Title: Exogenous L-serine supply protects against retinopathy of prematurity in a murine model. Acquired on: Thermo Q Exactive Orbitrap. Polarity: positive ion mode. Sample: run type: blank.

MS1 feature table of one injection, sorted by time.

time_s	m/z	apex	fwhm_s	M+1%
109	191.0922	3.8e4	7	-
109	115.0504	3.8e4	5	-
109	135.0664	3.7e4	5	-
109	129.1022	3.7e4	5	-
109	175.0974	3.6e4	7	-
109	128.0454	3.5e4	5	-
109	100.0397	3.0e4	5	-
109	177.0766	3.0e4	9	-
109	202.1081	3.0e4	5	-
109	161.0817	3.0e4	5	-
109	154.0607	2.9e4	9	-
109	178.0971	2.8e4	11	-
109	111.0799	2.8e4	5	-
109	141.1020	2.7e4	7	-
109	121.0761	2.7e4	7	-
109	155.0812	2.6e4	5	-
109	120.0557	2.6e4	5	-
109	107.0607	2.5e4	5	-
109	87.0922	2.5e4	10	-
109	225.0974	2.3e4	7	-
109	150.0771	2.1e4	8	-
109	139.0500	2.1e4	8	-
109	252.1084	2.0e4	155	-
109	189.1129	2.0e4	13	-
109	153.0655	1.6e4	12	-
109	194.0918	1.6e4	12	-
109	159.1125	1.3e4	158	-
109	133.0759	9.7e3	107	-
109	132.0655	9.2e3	12	-
110	316.9779	2.2e4	165	-
110	200.0580	6.9e3	82	-
111	532.4386	1.8e4	151	-
111	420.9517	9.5e3	153	-
111	242.2835	6.0e3	19	-
113	166.0243	1.8e4	157	-
113	222.0243	1.5e4	143	-
113	292.1203	8.5e3	93	-
113	96.0812	6.9e3	69	-
113	156.1492	6.9e3	57	-
113	395.9189	6.6e3	44	-
113	341.0143	6.0e3	17	-
113	187.1436	5.7e3	10	-
114	91.0507	5.1e4	7	-
114	116.0820	3.5e4	5	-
114	73.0403	1.7e4	9	-
114	71.0610	1.3e4	21	-
114	78.3376	7.6e3	5	-
114	88.4356	6.7e3	16	-
115	189.0403	6.8e3	33	-
115	533.4419	6.5e3	76	-
117	84.4284	6.0e3	28	-
117	224.0481	5.8e3	53	-
118	180.0876	6.8e3	8	-
118	200.1276	6.3e3	49	-
118	267.1041	5.8e3	18	-
119	209.1531	6.6e3	16	-
119	125.0961	5.7e3	29	-
121	146.9485	1.5e4	9	-
121	74.0857	9.9e3	11	-
121	107.0858	7.1e3	49	-
121	420.3181	6.2e3	78	-
121	176.0927	6.0e3	11	-
121	127.0753	6.0e3	37	-
121	279.2312	5.9e3	29	-
121	751.5649	5.7e3	47	-
121	586.5400	5.6e3	45	-
122	121.0108	6.8e3	54	-
122	138.0548	6.0e3	54	-
123	273.0393	1.1e4	135	-
123	259.1223	7.5e3	154	-
123	123.1168	6.5e3	36	-
123	136.0755	6.1e3	30	-
123	212.8964	5.9e3	12	-
124	263.0808	8.2e3	50	-
124	139.0751	6.4e3	12	-
124	591.4954	5.8e3	12	-
126	105.0450	2.2e4	568	-
126	350.0775	7.2e3	50	-
126	140.0105	7.0e3	59	-
127	145.0135	3.8e4	26	-
127	124.1121	6.6e3	18	-
127	200.0732	6.2e3	82	-
130	208.1268	1.4e4	139	-
130	282.0471	9.6e3	151	-
130	309.2264	7.6e3	24	-
130	550.6278	7.0e3	53	-
130	150.0264	6.5e3	29	-
131	186.0576	1.5e4	162	-
131	202.1796	1.1e4	164	-
131	352.9082	8.0e3	143	-
131	185.1168	6.1e3	45	-
131	339.2886	5.8e3	49	-
132	74.0854	1.1e4	65	-
132	126.0743	1.1e4	42	-
132	203.1385	8.3e3	157	-
134	179.0923	5.2e4	5	-
134	156.0764	5.0e4	5	-
134	167.0923	4.9e4	5	-
134	123.0666	4.9e4	5	-
134	163.0974	4.6e4	5	-
134	153.0767	4.5e4	5	-
134	99.0669	4.3e4	5	-
134	134.0712	3.8e4	5	-
134	117.0660	3.8e4	5	-
134	124.0506	3.8e4	5	-
134	155.0924	3.7e4	7	-
134	165.0767	3.4e4	5	-
134	142.0610	3.1e4	5	-
134	139.0977	3.0e4	5	-
134	141.0769	3.0e4	5	-
134	164.0928	3.0e4	9	-
134	138.1024	2.7e4	5	-
134	181.1079	2.6e4	5	-
134	175.0975	2.4e4	5	-
134	126.1025	2.3e4	5	-
134	142.0973	2.3e4	5	-
134	144.0766	2.2e4	7	-
134	168.0764	2.2e4	7	-
134	191.0922	2.0e4	9	-
134	182.0920	2.0e4	9	-
134	183.0873	1.9e4	7	-
134	158.0921	1.6e4	9	-
134	154.0608	1.6e4	4	-
134	177.0767	1.5e4	4	-
134	111.0803	1.4e4	10	-
134	113.0460	1.0e4	9	-
134	242.2835	7.2e3	20	-
134	113.0347	6.6e3	8	-
134	133.0315	5.6e3	13	-
135	415.2108	6.7e3	50	-
135	172.1692	6.3e3	82	-
135	189.0403	6.3e3	18	-
135	369.3506	6.1e3	36	-
136	145.0143	3.1e4	10	-
136	297.0215	1.2e4	158	-
136	254.9746	8.7e3	149	-
136	74.1088	7.4e3	9	-
136	152.9481	6.4e3	50	-
138	220.9903	7.1e3	77	-
138	122.0601	5.6e3	25	-
139	139.1228	1.3e4	111	-
139	160.0964	6.8e3	46	-
140	224.0442	1.0e4	151	-
140	193.1218	7.2e3	17	-
142	315.2999	8.4e3	84	-
142	392.9594	7.0e3	47	-
142	169.1331	6.6e3	20	-
142	183.1011	6.4e3	8	-
142	438.3782	6.0e3	12	-
143	388.3413	6.9e3	59	-
143	177.1131	6.8e3	10	-
143	180.1127	6.7e3	16	-
143	258.2695	6.1e3	13	-
144	130.9664	4.3e4	137	-
144	252.9965	6.7e3	31	-
144	311.2571	6.3e3	13	-
144	114.1135	6.2e3	29	-
145	123.9644	3.8e4	151	-
145	240.9975	9.3e3	115	-
145	118.0320	7.1e3	151	-
145	124.1120	7.0e3	29	-
145	283.0444	6.5e3	58	-
145	123.0805	6.1e3	12	-
147	174.9721	2.0e4	153	-
147	415.2107	5.8e3	20	-
148	469.9373	1.4e4	150	-
148	216.0349	5.8e3	23	-
149	245.0235	1.2e4	150	-
149	359.0246	8.3e3	154	-
149	84.4284	6.8e3	32	-
149	98.0968	6.4e3	10	-
149	151.0113	6.3e3	72	-
149	369.3508	6.1e3	20	-
149	133.0630	5.9e3	10	-
151	285.2973	3.4e4	180	-
151	167.0179	1.6e4	151	-
151	219.8986	1.4e4	122	-
151	250.0856	1.0e4	153	-
151	121.0316	9.0e3	61	-
151	156.1016	8.6e3	68	-
151	341.0144	6.4e3	28	-
151	271.2261	5.7e3	9	-
152	132.9646	2.1e4	142	-
152	316.2839	6.0e3	74	-
153	105.0742	8.0e3	157	-
153	213.1591	7.5e3	77	-
155	154.0608	7.6e3	5	-
155	200.1833	6.6e3	45	-
155	183.1012	6.5e3	11	-
156	351.0706	7.4e3	46	-
156	343.1306	6.1e3	12	-
156	589.4796	6.1e3	16	-
156	221.7185	5.9e3	62	-
157	292.0742	8.1e3	157	-
159	396.9153	2.2e4	66	-
159	191.1102	8.4e3	157	-
159	113.0541	8.2e3	57	-
160	210.8983	8.5e3	139	-
161	144.9511	2.5e4	15	-
161	146.9485	1.2e4	8	-
163	144.0766	5.3e4	8	-
163	193.1079	5.0e4	5	-
163	127.0614	4.6e4	8	-
163	158.0920	4.6e4	11	-
163	111.0668	4.5e4	5	-
163	103.0505	4.4e4	5	-
163	139.0613	4.4e4	5	-
163	141.0656	4.3e4	5	-
163	127.0501	4.3e4	5	-
163	89.0714	4.2e4	5	-
163	150.1023	4.2e4	5	-
163	129.0658	4.1e4	5	-
163	169.0717	4.1e4	5	-
163	148.0866	3.9e4	5	-
163	134.0712	3.9e4	5	-
163	102.0665	3.9e4	5	-
163	168.0764	3.7e4	7	-
163	139.0864	3.7e4	5	-
163	115.0503	3.6e4	5	-
163	184.1075	3.6e4	5	-
163	164.0928	3.5e4	7	-
163	150.0659	3.4e4	5	-
163	116.0820	3.4e4	5	-
163	89.0350	3.3e4	5	-
163	195.0872	3.3e4	5	-
163	143.0813	3.2e4	5	-
163	164.0815	3.1e4	7	-
163	182.0920	3.0e4	7	-
163	145.0969	2.9e4	9	-
163	128.0454	2.9e4	7	-
163	99.0920	2.8e4	5	-
163	126.0774	2.5e4	8	-
163	177.1129	2.5e4	5	-
163	103.0869	2.5e4	5	-
163	155.0812	2.4e4	5	-
163	151.0611	2.3e4	5	-
163	161.0818	2.3e4	4	-
163	93.0451	1.5e4	7	-
163	121.0762	1.5e4	9	-
163	84.0642	1.0e4	10	-
163	133.0759	8.0e3	42	-
164	902.3916	8.1e3	8	-
166	409.1825	4.9e4	12	-
166	554.1746	2.5e4	11	-
166	628.1937	2.1e4	8	54
166	273.0601	1.2e4	157	-
166	702.2122	1.1e4	9	-
166	885.3656	1.0e4	9	-
167	445.1192	2.4e4	11	-
167	146.9474	1.9e4	8	-
167	422.0471	1.1e4	5	-
167	74.0855	9.4e3	12	-
168	145.9789	2.9e4	90	-
168	425.0503	1.6e4	8	-
168	99.0808	1.4e4	162	-
168	167.0552	1.1e4	7	-
170	344.0751	3.2e4	11	-
170	431.0356	3.2e4	8	-
170	423.0550	2.4e4	8	-
170	371.0730	2.1e4	8	-
170	473.3195	1.3e4	11	-
171	149.0588	5.3e4	7	-
171	329.1714	4.3e4	8	-
171	361.2209	4.0e4	11	-
171	486.9351	2.2e4	5	-
171	291.1923	2.1e4	9	-
171	321.2390	2.0e4	8	-
171	463.1294	1.9e4	12	-
171	298.0810	1.8e4	8	-
171	321.2050	1.7e4	5	-
171	399.2491	1.7e4	8	-
171	115.1231	1.2e4	32	-
172	449.3475	5.1e4	9	-
172	446.9041	4.8e4	13	-
172	378.9926	4.5e4	9	-
172	252.9964	4.2e4	7	-
172	389.1108	3.9e4	11	-
172	448.9016	3.8e4	12	-
172	167.0335	3.6e4	9	-
172	391.0042	3.0e4	11	-
172	605.9341	3.0e4	6	-
172	607.9321	2.9e4	7	-
172	407.8753	2.6e4	13	-
172	201.1632	2.5e4	11	-
172	337.9535	2.5e4	7	-
172	391.9596	2.3e4	27	-
172	281.2467	2.0e4	13	-
172	250.1178	1.9e4	5	-
174	248.0581	5.3e4	13	-
174	272.2001	5.2e4	9	-
174	140.0105	4.7e4	12	-
174	624.9643	4.7e4	8	-
174	253.2154	4.6e4	8	-
174	151.0960	4.4e4	12	-
174	187.0286	4.2e4	9	-
174	451.1632	4.1e4	9	-
174	355.0689	4.0e4	14	-
174	195.1010	3.2e4	16	-
174	380.9881	2.9e4	9	-
174	135.0803	2.9e4	21	-
174	408.8703	2.5e4	15	-
174	449.1479	2.3e4	6	-
175	331.1294	5.0e4	9	-
175	302.0079	4.9e4	13	-
175	261.9769	4.6e4	9	-
175	219.1737	4.6e4	9	-
175	161.0239	4.4e4	6	-
175	86.0064	4.2e4	8	-
175	295.2260	4.2e4	9	-
175	186.1848	4.1e4	11	-
175	129.0498	4.0e4	9	-
175	297.2416	4.0e4	13	-
175	184.9203	3.8e4	8	-
175	95.0733	3.8e4	6	-
175	409.1740	3.3e4	8	-
175	293.1738	3.3e4	13	-
175	388.0183	3.1e4	9	-
175	325.2001	2.8e4	9	-
175	396.3306	2.8e4	11	-
175	88.4354	2.7e4	13	-
175	253.1791	2.7e4	17	-
175	344.8294	2.6e4	6	-
175	264.9783	2.5e4	13	-
175	367.1155	2.4e4	13	-
175	348.9373	2.3e4	11	-
175	263.9027	2.3e4	6	-
175	78.3367	2.3e4	13	-
175	325.0487	2.3e4	7	-
175	205.0855	2.3e4	9	-
175	200.9332	2.2e4	12	-
175	298.9302	2.2e4	9	-
175	157.2185	2.0e4	9	-
177	584.9330	5.1e4	8	-
177	119.9700	4.8e4	8	-
177	322.0768	4.5e4	12	-
177	307.2468	4.5e4	8	-
177	72.9986	4.2e4	9	-
177	299.0609	4.0e4	13	-
177	299.1997	3.8e4	9	-
177	294.2267	3.8e4	8	-
177	112.0758	3.7e4	15	-
177	199.1686	3.5e4	14	-
177	162.0402	3.5e4	9	-
177	225.1955	3.5e4	9	-
177	213.1478	3.4e4	12	-
177	279.2311	3.2e4	15	-
177	249.1842	3.2e4	17	-
177	343.0615	3.0e4	13	-
177	218.9549	3.0e4	6	-
177	240.9276	3.0e4	6	-
177	365.8459	2.9e4	9	-
177	558.4191	2.8e4	12	-
177	130.0860	2.6e4	17	-
177	249.1478	2.5e4	12	-
177	153.1271	2.4e4	12	-
177	84.4289	2.4e4	13	-
177	78.3376	2.3e4	16	-
177	251.1635	2.3e4	23	-
177	209.1893	2.3e4	13	-
177	419.3145	2.3e4	21	-
177	137.1071	2.2e4	206	-
177	100.6198	2.1e4	9	-
177	126.0913	2.1e4	103	-
177	177.1269	2.1e4	19	-
179	542.9044	5.1e4	8	-
179	219.1373	5.0e4	11	-
179	211.1687	5.0e4	13	-
179	326.1955	4.7e4	9	-
179	89.0190	4.7e4	8	-
179	244.9864	4.5e4	6	-
179	285.9968	4.4e4	9	-
179	277.2002	4.3e4	11	-
179	106.0323	4.3e4	7	-
179	288.2524	4.1e4	11	-
179	81.0704	4.0e4	20	-
179	297.1688	4.0e4	9	-
179	193.1217	3.9e4	14	-
179	223.1686	3.8e4	12	-
179	210.1846	3.7e4	8	-
179	135.1167	3.6e4	16	-
179	133.1010	3.5e4	21	-
179	301.2152	3.5e4	9	-
179	179.1062	3.4e4	21	-
179	183.0647	3.4e4	6	-
179	107.0858	3.4e4	21	-
179	326.1620	3.3e4	8	-
179	217.1217	3.3e4	11	-
179	487.8377	3.2e4	7	-
179	217.1615	3.0e4	9	-
179	84.4283	2.9e4	16	-
179	201.0508	2.9e4	11	-
179	191.1425	2.8e4	7	-
179	305.9137	2.6e4	12	-
179	224.9484	2.4e4	8	-
179	258.9860	2.3e4	13	-
179	237.1477	2.2e4	13	-
179	405.8769	2.2e4	11	-
179	149.1321	2.0e4	9	-
179	267.1584	2.0e4	30	-
179	353.7437	1.9e4	9	-
